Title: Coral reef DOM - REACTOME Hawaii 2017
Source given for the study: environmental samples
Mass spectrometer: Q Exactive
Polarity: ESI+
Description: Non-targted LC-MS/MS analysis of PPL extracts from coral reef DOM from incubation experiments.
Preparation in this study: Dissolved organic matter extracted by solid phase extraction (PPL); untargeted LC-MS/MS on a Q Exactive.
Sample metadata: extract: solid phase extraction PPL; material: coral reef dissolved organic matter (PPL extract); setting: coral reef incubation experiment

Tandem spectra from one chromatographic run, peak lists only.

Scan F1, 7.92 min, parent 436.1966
135.0804 28
223.0966 100
237.1121 35

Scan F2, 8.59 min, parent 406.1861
135.0804 5
193.0860 100
237.1122 11

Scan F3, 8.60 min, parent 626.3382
129.0182 96
139.0026 3
147.0288 3
157.0132 8
185.0809 100
203.0913 24
259.1538 27
305.1589 18
447.3468 5

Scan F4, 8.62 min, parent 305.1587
111.0075 4
129.0181 100
139.0025 12
157.0131 12
185.0807 36

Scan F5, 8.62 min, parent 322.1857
111.0075 3
129.0181 100
139.0025 9
147.0287 4
157.0132 13
185.0807 68
203.0912 9
259.1536 6

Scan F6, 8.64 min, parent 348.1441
107.0492 10
113.0597 14
165.0547 100
179.0704 29
348.1443 5

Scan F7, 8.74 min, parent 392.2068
135.0804 13
147.0804 4
207.1016 100
209.1172 23

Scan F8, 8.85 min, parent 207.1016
91.0542 11
105.0702 1
107.0492 1
115.0542 2
117.0698 2
119.0856 14
121.0648 1
133.1011 2
135.0805 2
145.0760 2
147.0805 27
147.1167 1
179.0703 7
207.1017 100

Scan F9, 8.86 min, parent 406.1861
135.0804 20
147.0805 3
207.1017 94
223.0966 100
406.1863 8

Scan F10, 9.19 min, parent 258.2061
81.0701 10
83.0857 7
93.0699 4
95.0855 8
97.1012 5
107.0855 8
121.1012 6
163.1482 21
173.1327 9
180.1748 23
181.1588 10
198.1854 4
208.1696 5
226.1804 100

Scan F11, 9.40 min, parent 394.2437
129.0180 100
139.0023 6
157.0130 14
183.0650 4
185.0806 68
257.1379 3
259.1534 11
341.1956 9
359.2061 7

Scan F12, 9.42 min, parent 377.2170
129.0181 100
139.0025 7
157.0131 14
183.0652 3
185.0807 53
259.1535 3
341.1959 4

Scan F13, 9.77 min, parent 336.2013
101.0233 4
129.0182 100
139.0025 4
143.0339 38
157.0132 4
171.0288 4
185.0808 88
217.1072 19
259.1537 6

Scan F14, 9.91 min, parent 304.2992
91.0542 41
212.2373 25
304.2992 100

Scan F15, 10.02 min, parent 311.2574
79.0544 7
81.0700 25
83.0493 2
83.0856 25
85.0649 2
85.1013 3
91.0540 1
93.0699 14
95.0855 23
97.0648 5
97.1012 19
99.0804 1
107.0856 11
109.1012 10
111.0805 4
111.1169 5
113.0960 1
121.1012 21
123.1168 6
125.0962 3
135.1168 15
137.1325 4
139.1118 2
142.9386 2
149.1326 7
151.1478 1
153.1274 2
163.1481 3
167.1429 1
177.1636 2
219.2110 4
237.2215 4
311.2573 100

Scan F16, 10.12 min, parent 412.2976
100.1121 30
142.1591 100

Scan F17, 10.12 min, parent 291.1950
233.1541 3
249.1850 100
291.1963 39

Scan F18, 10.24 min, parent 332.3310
91.0543 36
240.2688 24
332.3311 100

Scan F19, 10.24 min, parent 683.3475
83.0492 1
97.0259 1
104.1068 1
169.0840 4
184.0735 2
227.1257 29
229.1053 1
285.1672 2
331.1712 2
349.1118 1
373.2200 5
389.2150 21
431.2611 4
447.2564 14
479.2295 3
512.2087 4
571.2209 2
683.3476 100

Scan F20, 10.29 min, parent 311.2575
79.0544 2
81.0701 28
83.0493 7
83.0857 21
85.0648 3
85.1013 2
93.0699 3
95.0856 22
97.0651 2
97.1013 18
98.9841 1
99.0803 1
101.0599 1
107.0855 4
109.1012 12
111.0801 1
111.1167 4
121.1014 7
123.1169 13
125.0962 1
129.0908 1
133.1015 2
135.1169 6
137.1329 5
141.0911 2
145.1012 1
147.1169 1
149.1326 3
163.1482 2
177.1637 1
219.2112 2
255.2311 1
270.3156 8
275.2006 1
293.2480 1
311.2572 100

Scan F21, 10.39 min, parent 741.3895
83.0494 1
91.0577 1
97.0260 1
153.0891 1
155.0683 1
167.0556 1
169.0836 2
197.1154 1
227.1255 15
257.1367 1
285.1671 14
287.1465 2
299.0604 3
331.1733 1
343.2092 1
359.0291 1
359.2046 1
389.2163 2
431.2635 4
447.2566 19
449.2717 1
489.3037 4
505.2991 16
511.2048 1
537.2709 5
570.2542 2
629.2635 1
741.3899 100

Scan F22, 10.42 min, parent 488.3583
87.0441 8
89.0598 100
91.0545 3
93.0698 4
109.1013 3
121.0649 56
133.0860 75
147.0807 13
149.0964 4
165.0914 44
177.1125 23
209.1176 14
233.1904 29
236.1493 35
271.1561 7
277.2159 40
321.2414 5
359.2070 83
447.3490 11
470.3845 11
471.3320 41

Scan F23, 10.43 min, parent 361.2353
129.0184 3
185.1151 37
249.0864 100
361.2361 27

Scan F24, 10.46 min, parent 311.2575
79.0544 3
81.0701 12
83.0493 5
83.0857 44
85.0650 2
85.1014 6
93.0700 6
95.0856 12
97.0649 5
97.1013 37
107.0855 5
109.1013 5
111.0804 3
111.1170 12
121.1013 9
123.1169 3
125.0961 2
125.1326 2
133.1013 2
135.1170 8
137.1325 2
139.1114 2
149.1324 4
153.1272 2
163.1483 2
219.2113 2
251.2006 2
270.3159 3
279.1946 2
293.2474 2
297.2055 2
311.2574 100

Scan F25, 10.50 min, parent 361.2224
111.0076 19
129.0179 100
139.0023 11

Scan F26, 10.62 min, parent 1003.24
91.0574 100
92.0570 10
93.0543 19
149.0451 13
167.0557 27
169.0528 11
223.0638 6
225.0429 14
225.0605 7
226.0438 11
227.0417 5
285.0088 33
286.0081 17
287.0077 34
288.0079 15
299.0605 39
300.0619 29
301.0585 43
302.0608 18
355.0712 31
356.0721 37
357.0687 66
358.0692 37
359.0286 25
359.0677 13
360.0298 22
361.0265 47
362.0280 27
363.0267 14
373.0986 12
430.0909 6
431.0876 18
432.0874 15
433.0872 10
447.3492 12
1003.2464 85

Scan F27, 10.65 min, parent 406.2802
81.0700 6
95.0855 4
97.1014 4
109.1018 4
121.1016 4
129.0182 92
138.1591 3
185.0810 100
253.1790 5
259.1540 26
267.1951 5
365.1950 5

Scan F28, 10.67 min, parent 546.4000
85.1014 27
87.0442 10
89.0598 100
93.0700 6
121.0649 48
133.0860 75
135.0804 8
147.0805 11
149.0963 9
163.1115 9
165.0913 28
177.1123 20
207.1010 10
209.1176 12
221.1384 4
247.2055 27
291.2315 39
335.2580 8
403.2327 17
447.3483 8
529.3738 23

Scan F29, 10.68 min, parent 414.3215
85.1013 22
89.0598 50
93.0700 8
121.0649 66
133.0860 25
147.0807 6
165.0912 44
177.1130 6
183.1019 4
209.1176 11
227.1281 3
247.2056 6
271.1539 100
291.2315 5
397.2950 7

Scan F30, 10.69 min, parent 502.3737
85.1013 20
87.0441 8
89.0598 100
93.0700 6
121.0649 52
133.0860 72
135.0806 9
147.0806 13
149.0966 8
163.1116 5
165.0912 44
177.1126 17
209.1175 17
236.1492 4
247.2056 23
271.1548 5
291.2315 39
315.1799 5
335.2573 5
359.2070 46
447.3470 6
448.3517 4
485.3470 24

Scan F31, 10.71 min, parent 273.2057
83.0493 10
97.0649 9
101.0598 12
111.0442 82
115.0755 59
129.0548 37
143.0341 10
143.0704 83
147.0654 6
161.0810 100

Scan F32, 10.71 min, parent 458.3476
85.1013 24
87.0441 4
89.0598 84
91.0543 4
93.0700 8
121.0649 78
133.0861 73
135.0805 7
147.0806 12
149.0964 7
163.1112 5
165.0912 57
177.1130 11
209.1178 24
227.1280 6
247.2054 15
271.1548 6
291.2319 24
315.1803 100
441.3218 29
447.3480 10

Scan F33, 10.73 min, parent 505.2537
81.0696 3
83.0858 13
97.1015 5
121.1014 5
149.0446 3
176.9924 45
195.0031 100
269.0392 6
301.0609 4
311.2578 42
341.2018 3
351.2520 6
413.2074 24
418.9951 13
487.2423 12

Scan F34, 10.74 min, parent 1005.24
91.0574 21
93.0545 3
158.1913 2
167.0549 3
169.0526 2
241.0915 2
285.0105 4
287.0074 4
288.0064 4
289.0059 3
299.0625 4
300.0617 3
301.0605 10
302.0593 3
303.0565 3
355.0695 3
356.0742 4
357.0699 14
358.0712 12
359.0688 4
360.0260 3
360.0691 3
361.0284 12
362.0285 4
363.0274 4
411.1897 2
430.1470 2
447.3463 3
471.7687 2
579.4464 2
1005.2439 100

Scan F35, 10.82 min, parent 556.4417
85.1014 17
87.0441 6
89.0598 100
97.1013 5
117.0911 5
133.0860 54
177.1123 18
257.2476 7
301.2739 5
371.2283 5
447.3481 7
539.4151 9

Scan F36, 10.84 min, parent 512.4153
85.1013 18
87.0441 4
89.0598 100
97.1013 4
117.0911 6
133.0860 54
177.1123 16
221.1387 3
257.2475 7
301.2737 5
327.2014 8
447.3471 6
495.3896 14

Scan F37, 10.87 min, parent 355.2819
91.0574 20
114.0732 1
268.9784 4
285.0095 17
303.0204 2
355.2825 100

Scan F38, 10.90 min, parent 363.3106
85.1013 16
89.0598 100
107.0704 6
129.0184 3
133.0861 35
151.0967 6
177.1122 7
195.1230 20
363.3052 7

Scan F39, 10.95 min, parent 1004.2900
91.0574 100
92.0568 5
93.0546 18
149.0451 10
167.0558 20
169.0530 10
223.0642 5
225.0431 10
226.0429 6
227.0413 6
270.9761 10
285.0070 20
286.0081 18
287.0059 40
288.0078 13
289.0059 10
299.0604 31
300.0608 30
301.0591 34
302.0599 15
303.0584 13
355.0715 21
356.0712 21
357.0687 50
358.0692 32
359.0280 12
359.0674 26
360.0280 22
361.0273 47
362.0265 23
363.0264 16
373.0999 12
431.0872 13
432.0863 10
433.0844 11
447.3482 15

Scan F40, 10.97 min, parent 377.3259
85.1012 22
89.0598 100
107.0704 10
129.0183 3
133.0861 58
149.0240 5
151.0968 5
156.1392 3
177.1125 11
195.1226 51
243.2105 4
